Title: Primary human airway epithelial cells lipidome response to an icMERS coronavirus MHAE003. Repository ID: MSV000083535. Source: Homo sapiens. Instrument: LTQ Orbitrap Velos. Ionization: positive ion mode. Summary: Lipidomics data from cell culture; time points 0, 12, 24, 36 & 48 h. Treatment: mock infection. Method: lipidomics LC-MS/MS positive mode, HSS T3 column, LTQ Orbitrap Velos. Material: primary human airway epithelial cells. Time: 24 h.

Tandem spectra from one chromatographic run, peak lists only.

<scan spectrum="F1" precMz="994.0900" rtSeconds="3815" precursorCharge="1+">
<mz>240.269 241.272 268.300 269.303 296.331 297.335 478.534 479.538 480.541 496.546 497.549 498.552</mz>
<intensity>658 419 939 684 560 453 250 477 219 5034 10000 4946</intensity>
</scan>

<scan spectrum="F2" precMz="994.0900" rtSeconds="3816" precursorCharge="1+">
<mz>496.771 497.730 498.682 499.377</mz>
<intensity>5449 10000 4744 294</intensity>
</scan>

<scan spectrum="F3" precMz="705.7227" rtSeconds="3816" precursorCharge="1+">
<mz>184.133 365.380 392.436 393.453 564.753 579.673 593.642 618.743 644.930 645.842 646.852 647.913 648.783 649.669 658.889 660.877 669.049 669.959 673.973 686.938 687.909 689.011</mz>
<intensity>1777 430 505 662 771 1318 454 555 513 1327 523 1027 510 3367 706 486 422 882 1017 4702 10000 1289</intensity>
</scan>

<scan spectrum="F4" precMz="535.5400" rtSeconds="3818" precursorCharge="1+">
<mz>367.680 423.691 451.722 471.753 475.745 477.710 478.869 479.708 485.719 489.816 491.826 493.658 499.750 503.690 506.768 507.719 516.815 517.735 518.666</mz>
<intensity>310 206 359 230 436 1120 219 392 582 269 235 622 1658 407 311 323 1209 10000 658</intensity>
</scan>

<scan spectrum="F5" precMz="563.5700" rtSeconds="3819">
<mz>123.139 137.115 151.180 450.699 478.710 487.755 493.744 495.785 503.688 505.681 506.789 507.620 517.761 519.583 521.798 526.816 527.764 534.797 535.792 544.737 545.762 546.743</mz>
<intensity>297 282 267 836 247 352 290 271 315 643 392 3187 287 268 280 285 3303 531 468 2502 10000 668</intensity>
</scan>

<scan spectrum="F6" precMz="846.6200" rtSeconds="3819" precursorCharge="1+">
<mz>184.162 659.818 660.976 661.839 662.493 787.885 828.116 828.991</mz>
<intensity>293 444 678 10000 423 289 438 833</intensity>
</scan>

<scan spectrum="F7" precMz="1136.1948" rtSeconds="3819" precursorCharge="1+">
<mz>299.317 412.413 436.491 468.477 482.492 496.545 622.652 640.659 974.712 1015.936</mz>
<intensity>354 1118 233 1226 548 10000 683 5327 200 202</intensity>
</scan>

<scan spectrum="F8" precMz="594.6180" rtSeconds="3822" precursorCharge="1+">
<mz>217.211 240.281 268.338 576.817 577.799 578.738</mz>
<intensity>795 2618 10000 5724 9776 1244</intensity>
</scan>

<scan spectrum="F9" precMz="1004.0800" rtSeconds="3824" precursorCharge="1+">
<mz>335.247 375.457 403.322 478.932 496.789 508.731 510.265 546.239 585.820 632.554 641.833 652.876 679.159 686.977 916.286 933.479 942.586 944.210 946.509 985.286 986.207 1004.078</mz>
<intensity>428 315 418 451 10000 5635 300 276 889 288 472 521 279 385 328 307 304 488 303 666 893 1506</intensity>
</scan>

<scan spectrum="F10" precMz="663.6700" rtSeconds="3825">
<mz>106.917 196.020 328.831 439.205 495.266 551.328 599.488 607.390 607.522 621.990 646.725</mz>
<intensity>307 269 282 282 5576 10000 230 6509 476 228 495</intensity>
</scan>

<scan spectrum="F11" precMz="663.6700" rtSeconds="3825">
<mz>551.517 607.621 608.827 616.952 645.299 646.016 646.991</mz>
<intensity>1400 10000 261 318 293 750 1740</intensity>
</scan>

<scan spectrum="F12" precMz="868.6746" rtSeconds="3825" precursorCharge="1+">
<mz>184.104 184.945 496.714 497.703 498.714 499.707 609.538 661.877 683.846 727.705 728.864 730.017 755.983 756.910 770.870 781.796 808.876 809.928 810.877 850.093 851.024 851.976</mz>
<intensity>9355 372 3540 10000 7510 952 301 614 5469 499 1460 491 1768 719 470 794 1262 1276 414 1011 1281 386</intensity>
</scan>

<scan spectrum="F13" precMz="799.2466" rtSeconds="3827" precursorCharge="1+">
<mz>184.122 185.072 337.667 532.799 544.079 550.681 560.610 616.850 643.809 658.841 659.935 682.852 688.906 738.947 741.630 742.896 743.569 754.100 764.100 764.969 781.975 782.964</mz>
<intensity>10000 771 377 330 288 339 911 532 329 7505 3799 323 645 385 1404 345 646 514 287 392 5654 2927</intensity>
</scan>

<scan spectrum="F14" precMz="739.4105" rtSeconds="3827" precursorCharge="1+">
<mz>301.349 340.164 366.445 605.855 608.934 619.730 622.861 637.853 640.887 641.794 678.989 680.469 681.845 682.833 683.736 693.027 695.688 711.556 719.837 721.033 722.309 723.159</mz>
<intensity>315 2800 721 346 901 731 299 283 305 544 282 375 654 503 2059 308 257 244 358 2339 10000 325</intensity>
</scan>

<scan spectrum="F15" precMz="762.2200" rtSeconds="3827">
<mz>149.045 151.041 167.055 184.073 185.077 221.084 225.042 281.050 282.051 283.048 299.061 300.062 301.059 302.059 343.014 357.068 359.030 360.029 361.026 417.034 419.034 431.087</mz>
<intensity>1392 531 590 10000 1191 727 516 732 582 934 1454 1001 1968 517 566 901 630 578 1246 1096 536 636</intensity>
</scan>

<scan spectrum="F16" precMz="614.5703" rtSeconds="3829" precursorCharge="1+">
<mz>95.086 118.123 292.299 329.323 356.353 357.356 384.380 385.386 496.545 497.548 502.352 551.592 558.416 595.617</mz>
<intensity>219 878 687 293 380 722 299 572 1991 10000 227 402 1399 210</intensity>
</scan>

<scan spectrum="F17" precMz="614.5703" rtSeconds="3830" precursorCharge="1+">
<mz>292.359 313.336 341.397 357.438 385.680 496.707 497.703 498.506 551.869 558.632 579.703 595.827 596.892 597.700</mz>
<intensity>272 640 933 288 224 3323 10000 322 1025 1072 1199 1688 1282 578</intensity>
</scan>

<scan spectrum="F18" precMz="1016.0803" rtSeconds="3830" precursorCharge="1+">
<mz>358.177 429.466 455.403 496.651 508.711 509.622 520.766 577.731 677.801 956.234 958.097 972.047 984.042 998.221 1016.084</mz>
<intensity>251 392 232 2423 10000 347 2815 244 420 676 382 220 222 1615 2051</intensity>
</scan>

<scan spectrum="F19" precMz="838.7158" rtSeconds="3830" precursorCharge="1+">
<mz>146.982 184.073 207.998 615.628 633.639 654.614 655.620 778.606 779.612</mz>
<intensity>1504 844 363 204 226 1103 10000 371 4602</intensity>
</scan>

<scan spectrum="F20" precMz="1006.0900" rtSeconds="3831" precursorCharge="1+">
<mz>106.928 176.905 184.073 274.120 305.295 318.737 333.325 381.001 403.272 431.302 439.073 496.544 497.545 510.559 598.106 682.964 736.365 739.764 843.889 988.108 998.077</mz>
<intensity>412 395 472 425 905 419 860 401 5703 10000 386 3621 720 4634 396 430 426 374 467 431 381</intensity>
</scan>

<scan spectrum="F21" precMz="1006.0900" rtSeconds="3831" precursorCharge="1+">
<mz>333.382 403.440 429.178 431.449 432.366 445.441 496.666 497.806 498.772 508.779 509.729 510.733 610.777 636.963 765.804 878.087 912.165 918.197 946.195 947.161 988.092 989.081</mz>
<intensity>822 4497 289 9922 1071 293 7222 1539 1067 484 900 10000 280 604 332 312 306 369 340 384 2140 797</intensity>
</scan>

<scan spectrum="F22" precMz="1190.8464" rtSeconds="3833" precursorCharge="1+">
<mz>311.244 531.648 549.711 587.671 624.881 630.699 695.036 704.541 801.066 825.544 835.376 955.129 1028.280 1029.106 1065.225 1079.346 1092.491 1131.506 1136.606 1155.227 1172.384 1173.319</mz>
<intensity>1706 2872 1660 3627 1663 1964 2439 1925 1990 1647 1809 2751 1729 3940 2007 2344 1642 2558 5573 2831 1979 10000</intensity>
</scan>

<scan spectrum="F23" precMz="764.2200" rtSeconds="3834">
<mz>149.045 151.042 184.073 185.077 283.048 299.062 300.063 301.059 302.059 303.056 343.016 357.068 358.068 359.062 361.026 362.025 363.022 417.035 418.034 419.032 420.036 433.087</mz>
<intensity>3516 2923 10000 2649 3482 3180 3032 6759 4119 3315 1764 3362 2435 2324 3712 2223 2975 2504 2423 3817 1824 2435</intensity>
</scan>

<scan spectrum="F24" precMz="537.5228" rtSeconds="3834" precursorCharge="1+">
<mz>123.135 125.151 127.102 137.148 141.073 169.187 183.227 225.238 263.332 281.269 282.186 478.741 492.663 501.678 504.201 508.728 509.767 518.694 519.902 520.847</mz>
<intensity>335 204 425 236 494 615 329 1142 1188 3500 551 201 416 663 1690 1606 1845 4575 10000 489</intensity>
</scan>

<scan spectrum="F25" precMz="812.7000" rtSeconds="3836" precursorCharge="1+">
<mz>184.163 208.133 390.449 391.413 392.397 420.682 545.547 605.889 627.823 632.924 650.899 671.861 699.313 700.854 714.831 725.762 731.939 754.002 755.774 756.760 777.868 794.956</mz>
<intensity>1884 878 1777 2991 1440 369 550 636 871 1508 443 1195 358 638 450 1129 445 765 672 4751 443 10000</intensity>
</scan>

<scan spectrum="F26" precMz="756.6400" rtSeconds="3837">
<mz>97.101 123.117 132.138 184.073 245.937 264.267 282.032 339.290 364.260 365.304 367.321 390.273 392.291 393.335 484.404 495.425 541.013 615.628 624.674 625.668 688.863 697.462</mz>
<intensity>291 492 338 10000 278 576 262 1107 813 4175 2419 448 734 3743 313 265 282 614 732 3994 277 330</intensity>
</scan>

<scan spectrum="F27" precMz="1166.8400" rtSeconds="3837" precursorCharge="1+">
<mz>514.605 533.713 564.772 582.652 590.619 600.862 602.704 621.850 679.760 805.132 843.192 898.697 927.164 945.130 981.367 1004.047 1054.416 1055.234 1107.227 1111.273 1132.250 1149.148</mz>
<intensity>2235 1562 2749 1365 2500 1533 1653 1317 1893 1652 2321 1343 1583 2020 1578 1313 2383 3833 2993 1309 1747 10000</intensity>
</scan>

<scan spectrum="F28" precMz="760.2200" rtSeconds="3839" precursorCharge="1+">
<mz>149.045 167.055 184.073 221.084 225.043 239.095 281.051 282.051 283.048 299.061 300.062 301.058 341.016 343.017 355.069 357.066 359.028 360.028 361.025 415.036 416.036 417.034</mz>
<intensity>7241 2695 10000 3906 3318 2213 4629 1682 2111 8901 3357 4089 2004 1566 2903 2280 5615 2646 4751 2688 1758 3516</intensity>
</scan>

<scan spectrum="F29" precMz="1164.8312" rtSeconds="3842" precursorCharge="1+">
<mz>262.758 438.395 507.657 525.915 531.310 548.432 562.699 565.670 590.790 603.849 622.928 627.313 660.936 661.994 667.864 743.844 769.636 796.811 953.194 1005.120 1053.124 1147.170</mz>
<intensity>2566 1929 1714 3743 2830 2842 5288 4805 9463 4331 3210 1671 3289 2939 2717 1705 3613 1632 2255 3230 3264 10000</intensity>
</scan>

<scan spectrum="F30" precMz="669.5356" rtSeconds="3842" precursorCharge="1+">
<mz>501.349 557.411 613.474 651.647 669.539</mz>
<intensity>878 10000 4500 263 1176</intensity>
</scan>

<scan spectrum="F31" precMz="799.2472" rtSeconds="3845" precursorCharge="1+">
<mz>184.163 571.689 614.796 615.952 617.010 617.955 618.959 629.787 636.950 643.004 657.794 658.954 738.979 739.938 740.933 743.830 755.919 763.986 765.041 770.958 781.084 782.080</mz>
<intensity>6904 1059 699 2159 673 1034 1109 680 764 683 1821 7437 1072 10000 7290 1326 701 701 736 703 3601 4199</intensity>
</scan>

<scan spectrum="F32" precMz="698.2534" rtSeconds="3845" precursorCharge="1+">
<mz>149.045 167.055 207.032 209.012 221.084 225.043 227.022 239.095 281.051 285.009 295.103 299.062 313.114 355.070 359.029 369.122</mz>
<intensity>6479 2612 286 425 10000 9858 530 7021 3171 277 3833 5835 746 1164 383 1565</intensity>
</scan>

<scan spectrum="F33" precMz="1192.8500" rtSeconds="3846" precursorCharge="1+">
<mz>564.466 567.872 588.711 597.607 614.442 615.759 616.691 628.771 632.708 642.148 697.037 734.367 826.732 926.924 1026.291 1031.172 1075.347 1081.282 1138.730 1161.354 1174.534 1175.258</mz>
<intensity>1896 1046 1414 1177 1210 1256 1473 1080 1863 1259 1282 978 1004 1282 1364 1594 1327 1687 1043 1486 1602 10000</intensity>
</scan>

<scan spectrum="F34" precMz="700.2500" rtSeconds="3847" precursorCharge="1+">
<mz>149.045 150.044 151.042 167.055 221.084 222.084 223.081 225.043 226.043 227.039 239.095 240.095 241.092 281.051 283.048 295.103 296.105 297.100 299.062 300.062 301.059 371.120</mz>
<intensity>8027 1229 1342 2742 10000 2778 3113 9199 2561 3123 7314 2034 1924 2308 1243 3384 1414 2135 4536 1890 2676 1357</intensity>
</scan>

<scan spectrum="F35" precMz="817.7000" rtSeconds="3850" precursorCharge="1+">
<mz>184.164 185.167 186.170 632.833 799.954</mz>
<intensity>10000 2715 1088 748 3909</intensity>
</scan>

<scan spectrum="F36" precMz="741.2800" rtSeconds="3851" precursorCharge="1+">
<mz>370.698 499.040 599.646 610.006 624.422 625.053 629.829 636.917 659.982 665.816 667.809 677.645 678.567 681.848 682.799 683.909 685.870 699.927 705.897 722.956 723.916 724.687</mz>
<intensity>1627 1316 1026 2186 952 1375 1113 1316 867 1017 1066 960 799 1996 1073 1509 2086 796 988 7991 10000 868</intensity>
</scan>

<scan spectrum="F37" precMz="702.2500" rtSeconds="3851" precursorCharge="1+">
<mz>209.260 221.236 222.274 223.206 224.281 295.277 296.266 297.220 298.204 299.228 364.425 370.443 371.292 372.333 373.370 445.369 446.347 447.317 521.324 643.934 683.981 685.135</mz>
<intensity>614 2559 1550 2947 740 1978 1581 2791 1198 772 7759 1804 3875 2065 1993 1008 499 915 589 748 4141 10000</intensity>
</scan>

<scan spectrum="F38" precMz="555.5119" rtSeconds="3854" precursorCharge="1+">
<mz>145.095 158.102 173.179 187.119 201.141 201.773 217.232 219.167 243.258 272.314 415.658 443.443 485.566 499.517 536.770 537.752 538.686</mz>
<intensity>497 241 2910 235 10000 950 430 972 631 208 233 250 245 674 918 1631 876</intensity>
</scan>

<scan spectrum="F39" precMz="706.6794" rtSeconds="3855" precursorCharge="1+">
<mz>184.073 185.077 239.742 243.742 302.698 376.770 420.142 422.768 435.860 451.111 497.267 514.164 651.493</mz>
<intensity>10000 1484 434 424 313 338 361 310 341 362 569 303 684</intensity>
</scan>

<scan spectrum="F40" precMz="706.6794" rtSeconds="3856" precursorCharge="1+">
<mz>184.178 185.185 438.753 497.526 580.636 581.673 631.875 647.220 647.935 649.153 649.854 651.088 651.776 659.941 660.990 661.971 672.784 675.953 677.910 688.915 689.942 691.023</mz>
<intensity>4682 981 1087 1210 1782 2081 2324 830 1653 2232 6994 1581 4218 1007 1887 1083 993 733 1378 6510 10000 2127</intensity>
</scan>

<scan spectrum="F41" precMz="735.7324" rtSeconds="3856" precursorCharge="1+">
<mz>184.137 185.076 548.792 549.838 594.864 630.834 648.794 652.767 653.778 661.019 672.952 675.964 677.931 678.855 679.748 687.996 700.075 700.986 703.911 717.049 717.911 718.915</mz>
<intensity>8721 1381 580 966 948 5000 10000 1130 619 526 567 757 2634 612 1241 497 703 820 468 3452 6021 2467</intensity>
</scan>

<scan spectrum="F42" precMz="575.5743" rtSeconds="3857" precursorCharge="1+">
<mz>197.201 211.210 225.230 239.192 267.274 281.325 295.342 305.350 309.362 435.519 463.653 477.700 491.718 501.736 505.676 517.681 519.744 529.817 539.725 556.815 557.733 558.829</mz>
<intensity>484 484 616 848 848 1032 845 460 1141 919 843 690 873 527 744 721 1033 614 1089 1304 10000 551</intensity>
</scan>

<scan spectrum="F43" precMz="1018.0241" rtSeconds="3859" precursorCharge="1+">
<mz>389.477 417.503 431.382 443.544 457.498 496.740 497.727 504.819 521.931 522.749 523.683 681.676 735.058 737.475 787.804 936.170 942.386 958.182 960.092 986.222 1000.204 1001.158</mz>
<intensity>230 1272 364 222 357 10000 497 241 332 9932 260 214 476 238 328 522 429 322 305 230 950 423</intensity>
</scan>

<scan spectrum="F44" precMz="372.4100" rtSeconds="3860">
<mz>100.112 195.035 282.315 283.319 284.322 285.330 286.338 300.325 301.329 302.332 328.384 372.410</mz>
<intensity>55 53 306 1177 1849 550 105 74 790 1252 86 10000</intensity>
</scan>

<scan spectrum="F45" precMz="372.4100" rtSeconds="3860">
<mz>132.852 147.995 236.146 257.171 295.862 303.037 314.095 330.283 346.414 355.358 370.332</mz>
<intensity>665 532 544 1316 1115 10000 672 1124 389 397 481</intensity>
</scan>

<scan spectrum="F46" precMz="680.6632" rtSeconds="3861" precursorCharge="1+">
<mz>604.851 622.766 644.856 661.882 662.867 663.910</mz>
<intensity>208 412 750 286 10000 549</intensity>
</scan>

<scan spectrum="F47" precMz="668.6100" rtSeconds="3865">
<mz>214.216 228.232 242.248 256.263 270.279 296.330 324.362 327.349 450.503 464.515 478.533 492.551 496.509 506.568 510.524 524.540 538.555 552.570 566.587 580.602 612.462 650.682</mz>
<intensity>1054 1859 1422 1095 1451 1476 9939 2742 1065 1583 2361 1863 3745 1297 7727 9216 7475 7742 4806 1656 1766 10000</intensity>
</scan>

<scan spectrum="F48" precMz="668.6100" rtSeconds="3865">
<mz>341.406 366.449 367.432 464.685 478.714 492.736 494.794 496.690 506.801 510.717 522.801 524.682 538.715 552.747 566.781 580.778 612.702 633.115 633.804 649.971 650.898 651.886</mz>
<intensity>1276 1533 843 653 676 710 489 997 641 1847 424 1929 1644 1930 1222 720 654 935 4402 545 10000 1910</intensity>
</scan>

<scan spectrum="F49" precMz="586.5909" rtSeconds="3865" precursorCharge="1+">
<mz>264.323 264.990 568.721</mz>
<intensity>10000 814 316</intensity>
</scan>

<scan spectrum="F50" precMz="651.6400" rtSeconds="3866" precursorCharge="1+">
<mz>292.322 341.377 342.425 343.417 366.450 520.923 550.851 551.811 591.794 593.847 595.717 605.912 615.826 616.996 619.762 632.948 633.848 634.802</mz>
<intensity>209 472 925 442 938 416 265 325 359 433 697 550 577 321 208 2154 10000 4200</intensity>
</scan>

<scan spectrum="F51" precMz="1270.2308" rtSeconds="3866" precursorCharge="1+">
<mz>636.815 654.606 664.585 666.857 682.838 683.706 693.735 695.764 710.037 737.742 754.871 933.463 960.043 982.980 1054.240 1070.662 1112.287 1158.393 1196.128 1210.567 1238.310 1252.469</mz>
<intensity>3663 3542 7140 3603 5454 7495 4789 3642 7537 4513 3928 4656 4005 4438 5927 5183 3443 3741 4073 6667 6695 10000</intensity>
</scan>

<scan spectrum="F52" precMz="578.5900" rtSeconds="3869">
<mz>137.159 149.136 300.371 438.719 452.705 504.786 517.857 518.752 519.809 520.673 521.678 522.655 533.782 534.799 536.729 541.774 542.793 545.864 550.906 559.761 560.786 561.733</mz>
<intensity>403 233 335 217 225 240 324 291 327 839 1216 686 235 222 438 1156 1222 243 520 5032 10000 1675</intensity>
</scan>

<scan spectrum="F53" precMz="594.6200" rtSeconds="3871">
<mz>534.813 552.813 559.772 564.934 565.837 566.897 575.851 576.803 577.733</mz>
<intensity>366 243 245 256 621 247 316 10000 691</intensity>
</scan>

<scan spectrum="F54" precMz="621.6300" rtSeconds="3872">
<mz>265.301 494.732 508.774 562.730 563.680 564.876 565.692 576.840 579.798 585.954 592.981 593.799 602.860 603.801 604.846 605.772</mz>
<intensity>1408 211 249 233 1062 263 1535 205 216 308 378 2218 1466 5386 10000 244</intensity>
</scan>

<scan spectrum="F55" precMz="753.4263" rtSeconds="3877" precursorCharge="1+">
<mz>340.190 378.146 622.952 697.858 709.738 735.242 736.462 737.182</mz>
<intensity>3037 233 403 1398 241 1019 10000 237</intensity>
</scan>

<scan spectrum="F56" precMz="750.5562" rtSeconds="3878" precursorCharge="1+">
<mz>184.110 412.475 451.538 535.751 566.882 609.893 626.772 627.738 663.764 689.978 690.750 691.850 692.816 693.814 694.757 705.781 706.846 707.793 715.906 731.876 732.919 733.923</mz>
<intensity>1364 1006 623 840 1487 1007 998 734 780 589 878 966 1324 2108 2398 1599 830 10000 855 4114 7216 1966</intensity>
</scan>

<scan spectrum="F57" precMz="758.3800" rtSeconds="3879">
<mz>184.073 299.062 367.321 395.352 758.383</mz>
<intensity>10000 316 600 1044 3923</intensity>
</scan>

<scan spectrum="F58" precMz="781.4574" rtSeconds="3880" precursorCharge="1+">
<mz>95.085 111.117 120.966 123.117 135.115 146.982 164.008 184.072 244.959 292.301 367.932 392.322 483.289 631.415 634.646 635.653 648.701 649.705 656.630 657.634 720.765 725.557</mz>
<intensity>344 517 467 316 339 8115 540 634 329 461 337 428 392 332 1459 763 468 329 10000 6865 543 385</intensity>
</scan>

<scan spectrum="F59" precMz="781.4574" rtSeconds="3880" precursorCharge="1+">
<mz>390.313 391.384 392.378 634.832 656.787 657.819 664.963 683.954 721.138 721.780 722.714 723.786 724.772 725.773 737.700 738.817 745.759 762.868 763.875 764.831</mz>
<intensity>1004 635 233 251 10000 6211 401 388 939 1282 934 279 750 1119 1122 370 212 1549 1969 273</intensity>
</scan>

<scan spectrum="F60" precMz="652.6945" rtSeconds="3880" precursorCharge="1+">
<mz>597.728 617.015 617.907 634.980 635.961</mz>
<intensity>2171 887 542 10000 7700</intensity>
</scan>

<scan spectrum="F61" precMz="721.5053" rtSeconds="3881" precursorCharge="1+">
<mz>184.203 534.742 535.795 536.764 566.757 568.900 579.770 623.936 661.785 662.850 663.887 664.865 665.874 674.945 675.956 684.901 685.887 688.905 689.921 702.926 703.919 704.966</mz>
<intensity>10000 1906 3600 1314 4938 1897 1418 1373 1168 1868 1856 1301 2046 924 1005 1133 1720 3574 1360 9392 9630 1563</intensity>
</scan>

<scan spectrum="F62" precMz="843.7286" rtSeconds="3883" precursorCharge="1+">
<mz>184.127 185.173 658.809 826.001</mz>
<intensity>10000 388 2131 2183</intensity>
</scan>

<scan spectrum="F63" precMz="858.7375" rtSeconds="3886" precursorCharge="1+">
<mz>113.109 184.073 185.077 186.078 193.811 204.898 248.023 282.224 318.907 322.877 345.149 378.190 416.033 447.741 521.712 592.137 673.617 678.674</mz>
<intensity>265 10000 1393 493 245 301 212 224 294 206 220 229 226 211 269 233 371 587</intensity>
</scan>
